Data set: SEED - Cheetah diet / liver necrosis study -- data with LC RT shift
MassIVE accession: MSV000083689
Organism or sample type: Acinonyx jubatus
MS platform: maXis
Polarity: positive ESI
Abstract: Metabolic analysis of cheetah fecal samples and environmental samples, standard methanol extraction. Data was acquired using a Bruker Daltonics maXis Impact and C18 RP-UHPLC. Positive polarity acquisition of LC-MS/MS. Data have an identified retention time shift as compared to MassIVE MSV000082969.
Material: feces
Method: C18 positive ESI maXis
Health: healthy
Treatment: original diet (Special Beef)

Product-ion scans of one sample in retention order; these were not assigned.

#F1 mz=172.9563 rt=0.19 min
68.9823 13
69.9835 7
70.9812 16
84.9602 100
86.9927 11
87.9935 12
88.9528 13
88.9916 15
102.0211 3
102.9688 7
105.0030 4
106.0042 5
106.9646 4
106.9996 7
112.0075 4
125.0132 3
129.0193 6
130.0142 4
148.0274 3

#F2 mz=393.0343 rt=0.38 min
110.9757 4
130.0506 2
138.9698 9
156.9809 100
157.9857 4
174.9918 88
175.9946 3
193.0022 41
194.0075 2
211.0126 5
256.9973 5
275.0070 30
276.0101 2
293.0185 8

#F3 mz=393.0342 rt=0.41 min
110.9753 3
138.9706 11
156.9809 100
157.9844 5
174.9914 80
175.9950 4
193.0021 41
194.0058 2
211.0127 5
256.9975 3
275.0070 24
293.0170 8

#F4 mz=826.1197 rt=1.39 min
146.0595 4
188.0710 41
189.0751 4
205.0965 13
206.1020 3
622.0291 100
623.0324 15

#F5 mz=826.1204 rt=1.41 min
146.0591 4
188.0704 33
189.0730 5
205.0985 13
206.1015 4
540.0024 2
622.0282 100
623.0330 12
624.0328 2

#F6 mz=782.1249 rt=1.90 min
144.0805 100
145.0844 16
161.1084 22
622.0262 11
677.9766 4

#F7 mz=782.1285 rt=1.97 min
144.0808 100
145.0837 12
161.1082 15
622.0308 18
623.0351 3

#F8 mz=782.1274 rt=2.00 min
143.0723 2
144.0804 100
145.0858 9
161.1066 14
162.1134 6
622.0269 12
623.0332 2

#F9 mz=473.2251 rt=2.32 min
116.0710 18
117.0737 3
122.0563 3
161.0716 6
166.0473 5
171.0737 3
195.0377 3
195.0763 63
196.0815 8
213.0858 8
223.0712 100
224.0755 16
232.1452 4
237.1240 3
266.9672 2
294.1448 12
322.1386 10

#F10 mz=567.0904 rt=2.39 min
136.0748 7
160.0434 100
161.0440 9
162.0358 6
162.0578 7
190.0502 6
217.0283 7
265.0664 9
275.0699 9
283.0757 14
293.0604 16
294.0494 16
311.0730 27
312.0774 6
321.0587 8
332.0585 8
338.0841 6
349.0856 30
350.0855 14
391.1196 8
470.1042 12
471.1050 9

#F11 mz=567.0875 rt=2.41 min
86.0980 6
114.0396 7
122.0277 7
122.0616 6
136.0769 6
160.0097 8
160.0427 100
162.0549 17
190.0529 8
213.1243 8
283.0742 14
293.0565 17
294.0446 19
311.0690 33
312.0750 11
327.1657 6
338.0819 13
349.0858 30
350.0855 11
390.1083 6
458.2304 6
470.1052 8

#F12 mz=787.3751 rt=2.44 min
126.0542 8
138.0570 9
163.0620 9
168.0681 11
186.0767 11
199.1805 8
204.0870 28
205.0866 9
227.1763 7
231.1355 20
328.1566 6
359.2288 10
363.1753 9
366.1368 12
558.2815 14
562.3127 15
563.3098 7
655.3331 29
656.3285 8
690.3234 15
691.3295 7
787.3740 100

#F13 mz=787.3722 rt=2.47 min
126.0553 27
133.0599 8
138.0541 17
145.0490 12
163.0600 16
168.0679 20
186.0743 23
199.1815 7
204.0858 55
227.1750 13
231.1355 17
328.1531 8
336.1431 16
359.2321 14
363.1752 17
366.1362 16
558.2728 19
562.3081 39
655.3333 22
690.3262 15
765.3712 7
787.3694 100

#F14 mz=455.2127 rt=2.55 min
116.0710 12
122.0594 4
132.0666 2
133.0774 2
161.0706 4
166.0491 3
167.0822 3
169.0605 2
171.0776 3
179.0825 2
189.0878 4
195.0763 73
196.0790 7
213.0880 4
223.0716 100
224.0744 12
232.1438 5
245.1493 3
294.1465 9
322.1393 8
358.1965 5
438.2091 3

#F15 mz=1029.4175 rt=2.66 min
126.0562 10
127.0378 7
138.0543 21
145.0495 25
163.0600 82
168.0670 31
186.0775 20
204.0869 100
205.0905 10
274.0951 11
325.1128 12
366.1383 32
367.1423 10
462.2294 8
500.2790 7
517.2988 16
528.1927 12
690.2421 8
720.3776 61
721.3825 31
722.3818 8
923.4536 11

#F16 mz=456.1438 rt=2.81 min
70.0660 5
114.0391 9
116.0709 15
134.0608 5
160.0428 28
161.0714 6
162.0558 5
171.0786 5
185.0579 5
187.0538 12
189.0657 7
195.0767 76
196.0806 7
217.0614 19
223.0713 100
224.0741 12
235.0715 6
255.0431 7
294.1440 9
321.0910 5
322.1407 5
349.0864 15

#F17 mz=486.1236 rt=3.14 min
107.0494 11
114.0376 30
116.0701 4
129.1035 3
134.0614 4
160.0428 100
161.0454 9
162.0519 9
187.0528 5
189.0676 4
217.0600 12
217.1202 4
243.0441 8
255.0444 15
256.0474 3
303.0808 4
309.0529 6
331.0776 4
349.0860 42
350.0882 7
351.0883 4
402.0799 4

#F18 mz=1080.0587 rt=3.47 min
70.0669 4
86.0975 3
159.0902 7
173.0575 2
173.0900 5
186.0762 3
187.1085 100
188.1116 13
189.0867 3
204.0864 6
286.1739 3
366.1467 3
1001.6786 2
1008.3451 2
1017.7003 3
1073.7426 2
1080.0579 14

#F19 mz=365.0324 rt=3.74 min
70.0668 4
86.0960 5
91.0560 3
110.0708 3
120.0802 4
122.0609 4
126.0235 7
139.0378 4
145.1029 3
151.0388 4
155.0819 3
192.1073 3
207.0569 3
217.0617 4
225.0560 5
229.0872 4
257.0827 4
270.0512 19
271.0600 6
285.0758 100
286.0794 20
314.0991 3

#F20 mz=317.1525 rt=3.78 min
86.0972 4
89.0415 4
96.0445 4
110.0593 25
130.0669 7
136.0774 4
138.0527 5
142.0321 18
158.0315 4
158.0623 11
170.0276 100
171.0311 5
172.0283 3
180.0868 11
198.0922 9
226.0887 22
228.0906 13
241.1000 4
243.1149 14
255.1106 4
256.1052 4
283.1115 4

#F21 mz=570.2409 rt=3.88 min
84.0816 7
86.0966 11
116.0723 8
127.0864 6
129.1010 8
130.0704 7
143.0805 9
147.1176 6
157.0985 6
160.0420 11
171.1148 6
177.0518 10
183.1514 6
215.1378 10
243.1362 7
505.1713 8
552.2255 11
553.2326 6
567.2981 9
568.2150 8
568.3088 7
570.2383 100

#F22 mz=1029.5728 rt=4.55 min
337.2537 13
338.2569 3
462.2683 100
463.2716 27
464.2696 6
478.2630 4
480.2786 48
481.2816 13
482.2795 3
498.2888 33
499.2921 9
500.2895 2
516.2990 12
517.3024 3

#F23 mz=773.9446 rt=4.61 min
126.0223 4
208.0638 2
227.1438 3
319.2426 5
337.2534 25
338.2565 7
462.2680 100
463.2711 31
464.2696 9
480.2780 26
481.2817 8
482.2797 3
498.2883 12
499.2915 4
516.3000 4

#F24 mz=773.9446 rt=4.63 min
126.0220 4
208.0646 3
227.1429 3
319.2429 6
337.2534 24
338.2570 7
462.2679 100
463.2712 30
464.2699 9
480.2784 25
481.2809 8
482.2811 2
498.2884 13
499.2906 4
516.2987 4

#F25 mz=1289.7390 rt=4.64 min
337.2523 8
338.2545 2
462.2686 100
463.2719 31
464.2715 9
480.2790 77
481.2822 22
482.2817 6
498.2891 67
499.2931 21
500.2920 6
516.2997 34
517.3035 10
518.3027 3
1013.5813 4
1014.5894 3
1031.5924 52
1032.5952 31
1033.5941 15
1034.5975 5

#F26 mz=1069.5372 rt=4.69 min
337.2522 19
462.2699 61
480.2762 23
500.2160 100
501.2175 24
518.2252 31
538.2823 76
539.2823 21
554.2468 72
555.2510 27
560.2653 37
961.4771 44
962.4775 27
979.4846 19
997.4908 20
1015.5017 24
1033.5171 55
1034.5237 32
1035.5172 17
1051.5310 62
1052.5251 33
1053.5656 22

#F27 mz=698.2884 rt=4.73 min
109.0293 2
127.0403 1
141.0193 1
143.0787 1
169.0500 1
175.0574 1
177.0551 2
187.0608 1
439.3629 1
457.3813 1
462.2657 1
478.2544 1
518.2279 4
519.2454 1
524.2466 1
536.2381 7
537.2327 3
538.2218 1
538.2585 1
554.2446 2
556.2549 1
698.2879 100

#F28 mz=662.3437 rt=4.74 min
126.0219 9
199.1484 2
208.0644 6
213.1656 4
227.1809 3
241.1956 4
319.2432 4
337.2534 19
338.2563 6
355.2628 5
462.2678 100
463.2693 26
464.2690 7
465.2756 2
480.2778 19
481.2818 5

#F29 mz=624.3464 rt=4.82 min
393.2797 3
393.9721 2
411.2884 2
429.3000 3
475.9944 3
477.9904 5
540.0061 12
558.0166 4
622.0288 100

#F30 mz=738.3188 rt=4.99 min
148.0046 2
542.2904 2
543.2958 1
558.2585 4
559.2686 1
560.3001 8
561.3054 3
562.2346 1
562.2991 1
576.2695 22
577.2676 6
578.2703 1
579.2663 1
618.2806 2
619.2758 1
736.3069 3
738.3196 100

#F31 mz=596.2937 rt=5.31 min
139.0699 1
269.1924 1
282.0924 1
299.1407 2
377.0592 1
379.2985 4
397.3136 6
398.3140 3
415.3185 2
416.3235 2
433.3274 3
434.3298 1
542.2657 2
560.2695 2
576.2727 2
578.2107 1
578.2814 10
579.2835 4
581.2677 1
594.2261 2
594.2795 15
596.2919 100

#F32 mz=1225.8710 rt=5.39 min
337.2538 2
355.2642 65
356.2675 17
357.2707 2
373.2748 100
374.2781 30
375.2811 4
391.2853 9
392.2882 2
781.5625 3
799.5731 10
800.5765 5
817.5836 31
818.5869 17
819.5895 5

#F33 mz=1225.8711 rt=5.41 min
355.2640 59
356.2671 15
373.2745 100
374.2778 26
375.2807 4
391.2851 7
781.5617 2
799.5724 7
800.5759 4
817.5826 24
818.5862 12
819.5894 4

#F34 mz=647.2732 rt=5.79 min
115.0386 3
190.0857 6
205.0979 5
255.1127 8
271.1433 3
281.1289 4
283.1096 4
286.1356 6
299.1401 100
300.1452 17
301.1175 10
301.1510 4
327.1316 9
329.1505 5
331.1293 3
383.1628 3
413.1742 7
441.1661 10
442.1696 7
443.1823 13
444.1885 5
647.2700 36

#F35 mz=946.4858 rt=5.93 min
361.0785 44
370.2894 9
946.4885 100

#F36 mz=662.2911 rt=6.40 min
122.0607 4
190.0880 6
205.0967 4
255.1148 12
271.1086 4
283.1073 5
299.1398 5
300.1434 4
301.1501 3
313.1555 100
314.1609 19
315.1374 8
329.1506 5
340.1466 5
341.1492 9
423.1552 4
425.1693 4
427.1866 7
455.1804 13
457.1967 17
529.2404 4
662.2881 16

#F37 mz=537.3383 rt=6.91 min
321.2480 5
343.2255 25
355.2200 6
363.2848 8
537.3398 100

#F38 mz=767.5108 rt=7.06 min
208.0671 5
301.1381 4
337.2463 6
462.2745 11
767.5113 100

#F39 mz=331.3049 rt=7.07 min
91.0544 83
92.0570 5
240.2688 100
241.2719 23

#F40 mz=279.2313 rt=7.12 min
81.0713 11
121.0275 9
149.0236 100
150.0270 11
187.1504 5

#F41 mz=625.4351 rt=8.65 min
393.9699 3
411.3405 5
415.9741 3
455.9927 3
475.9924 3
477.9873 4
540.0046 12
541.0144 2
558.0168 4
622.0290 100
623.0324 25

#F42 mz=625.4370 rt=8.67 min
393.9714 3
411.3400 3
475.9914 3
477.9901 6
540.0055 15
541.0099 2
558.0179 3
622.0292 100
623.0319 26

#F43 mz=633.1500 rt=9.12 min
123.0436 3
137.0597 3
149.0452 3
209.0794 3
223.0612 6
224.0625 3
267.0000 2
268.9980 3
286.0112 3
287.0102 5
300.0598 3
301.0566 4
355.0692 6
356.0728 5
357.0710 5
358.0630 5
630.4965 3
633.1493 100

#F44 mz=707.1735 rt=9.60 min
197.0800 2
223.0648 2
225.0439 2
237.1083 2
284.8129 3
299.0600 4
355.0729 3
357.0672 3
705.3986 2
707.1713 100

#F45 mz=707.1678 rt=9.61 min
80.9478 4
132.9895 2
147.0040 2
165.0560 2
181.0839 2
223.0676 3
281.0498 2
286.0034 2
299.0640 3
301.0594 2
355.0689 2
356.0650 2
357.0676 6
358.0652 3
373.0962 2
430.0905 2
431.0865 2
703.8054 2
704.6923 2
707.1703 100

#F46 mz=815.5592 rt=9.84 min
137.0592 5
181.0830 4
342.7644 4
343.7747 4
621.4191 6
815.5588 100

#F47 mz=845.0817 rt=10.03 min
123.0415 5
197.0773 4
237.1124 5
365.2021 4
843.5742 6
845.0834 100

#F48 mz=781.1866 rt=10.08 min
73.0468 2
123.0417 3
149.0449 3
167.0567 3
223.0643 2
224.0691 2
225.0420 2
237.1164 4
249.1063 2
279.1267 2
283.0480 2
342.0120 2
355.0748 4
356.0706 5
357.0693 6
358.0679 3
359.0304 2
361.0275 5
372.1059 2
385.1848 2
445.1160 2
781.1876 100

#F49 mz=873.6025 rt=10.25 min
355.1680 3
377.1844 3
873.6043 100

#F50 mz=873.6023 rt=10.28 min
123.0441 3
251.1283 3
737.5021 3
873.6030 100

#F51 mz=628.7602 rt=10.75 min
123.0428 9
158.9637 3
178.1000 3
179.1036 4
181.0834 4
183.0634 5
197.0783 7
209.0718 5
223.0930 4
225.0762 4
235.1317 5
237.1140 4
267.1208 5
295.1156 5
321.1703 4
325.1677 4
329.1625 3
365.1579 5
625.3025 7
625.3944 32
626.3946 24
628.7601 100

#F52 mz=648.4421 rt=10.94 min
118.0881 3
123.0417 4
151.0121 2
165.0550 2
179.0650 2
181.0837 2
211.0944 4
223.0930 2
237.1127 3
283.1207 2
293.1396 3
327.1394 3
329.1537 3
351.1413 2
389.2500 3
645.5062 3
648.4410 100

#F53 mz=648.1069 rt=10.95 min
103.0138 3
123.0413 3
179.0670 4
197.0790 4
209.0777 3
211.0947 4
235.0958 3
237.1088 3
239.0913 4
247.1318 3
253.1023 3
267.1219 4
269.1313 4
323.1455 4
345.1555 3
357.1513 3
365.2001 3
397.1689 3
645.3321 3
645.4942 3
646.5380 3
648.1061 100

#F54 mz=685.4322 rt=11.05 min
123.0422 13
137.0587 7
177.0883 6
179.0673 7
181.0834 6
195.0991 6
197.0788 8
205.0430 6
209.0786 16
237.1107 13
253.1047 9
293.1366 7
323.1456 8
329.1559 9
682.1298 9
682.4604 35
682.8022 24
683.1348 10
683.4385 15
683.5773 8
683.6337 14
685.4354 100

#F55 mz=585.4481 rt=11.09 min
80.9462 4
107.9671 9
123.0402 10
147.0042 5
153.0518 4
161.0240 4
179.0674 8
193.0778 6
197.0833 4
219.0241 4
221.1138 4
237.1048 6
254.1120 4
283.1192 4
315.1930 4
339.1346 4
529.3943 6
582.2811 5
582.3749 15
583.2570 4
583.3514 10
585.4490 100

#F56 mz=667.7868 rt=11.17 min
109.0280 4
123.0392 4
158.9696 5
162.9940 4
197.0796 5
209.0804 5
211.0950 3
216.9241 4
249.1502 3
279.1194 3
295.1577 3
309.1320 3
311.2932 3
327.1428 3
379.1578 3
437.2190 3
447.2899 3
667.7914 100

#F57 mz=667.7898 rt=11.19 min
157.1053 2
158.9637 4
159.0421 2
179.1029 3
181.0869 4
193.0807 2
197.0790 3
209.0775 4
221.1161 3
223.0949 2
237.1100 3
238.1165 2
253.1075 2
267.1260 2
283.1155 3
311.1494 4
311.2940 2
331.2093 2
338.1608 2
355.1458 2
665.3418 2
667.7899 100

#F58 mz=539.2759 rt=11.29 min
80.9485 8
121.0648 7
123.0426 28
175.0357 8
181.0827 14
193.0851 7
195.0950 7
209.0770 8
227.0895 7
235.1283 10
237.1103 13
249.1113 8
253.1055 8
281.0974 8
282.2816 10
295.1147 7
305.1324 7
307.1564 7
323.1480 10
536.5738 8
537.2582 26
537.3432 100

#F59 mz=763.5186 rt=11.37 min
97.0765 3
101.0710 100
102.0745 5
123.0423 4
158.9651 4
181.0821 5
197.0762 4
216.9204 4
223.0920 4
226.9565 3
235.1003 3
273.1054 3
716.8149 4

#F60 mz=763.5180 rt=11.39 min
90.9762 4
98.0651 3
101.0717 100
102.0770 5
132.9918 4
137.0562 5
151.0741 3
216.9263 4
325.1300 3
495.2632 3
607.3760 3

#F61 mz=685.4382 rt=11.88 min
107.9661 4
123.0429 7
153.0512 4
158.9650 11
181.0810 3
191.0298 4
193.0864 4
195.1001 4
197.0842 3
216.9239 5
226.9503 5
311.1402 4
683.3835 3
683.4539 4
683.6359 5
685.4378 100

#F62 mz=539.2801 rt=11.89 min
90.9764 10
123.0421 10
132.9869 6
135.0026 6
137.0547 8
179.0665 9
193.0853 6
197.0824 12
200.9550 10
223.0974 17
235.1306 12
237.1063 10
251.1245 7
253.1367 6
282.2796 22
323.1486 9
343.2294 6
367.1736 6
536.5921 6
537.2557 20
537.3442 100
537.5895 6

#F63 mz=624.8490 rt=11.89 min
123.0435 5
137.0570 4
158.9654 11
195.0999 3
209.0799 3
211.0968 2
216.9247 4
219.1053 2
226.9519 8
253.1408 2
265.1097 3
287.9507 3
331.9599 3
393.9767 2
413.9827 3
455.9889 4
475.9965 3
477.9916 8
540.0038 13
622.0300 100
623.0333 17
623.2863 2

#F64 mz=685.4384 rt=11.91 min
90.9781 5
147.0027 3
158.9635 7
197.0821 4
209.0789 3
216.9257 5
226.9516 12
237.1092 5
243.9425 3
682.3700 4
683.3271 5
683.4075 4
683.4438 6
683.5162 4
685.4368 100

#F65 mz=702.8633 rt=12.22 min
158.9651 35
226.9232 4
226.9520 100
227.9556 7
280.8953 12
282.8885 5
294.9384 10
306.8924 4
362.9233 12
430.9141 9
496.8141 4
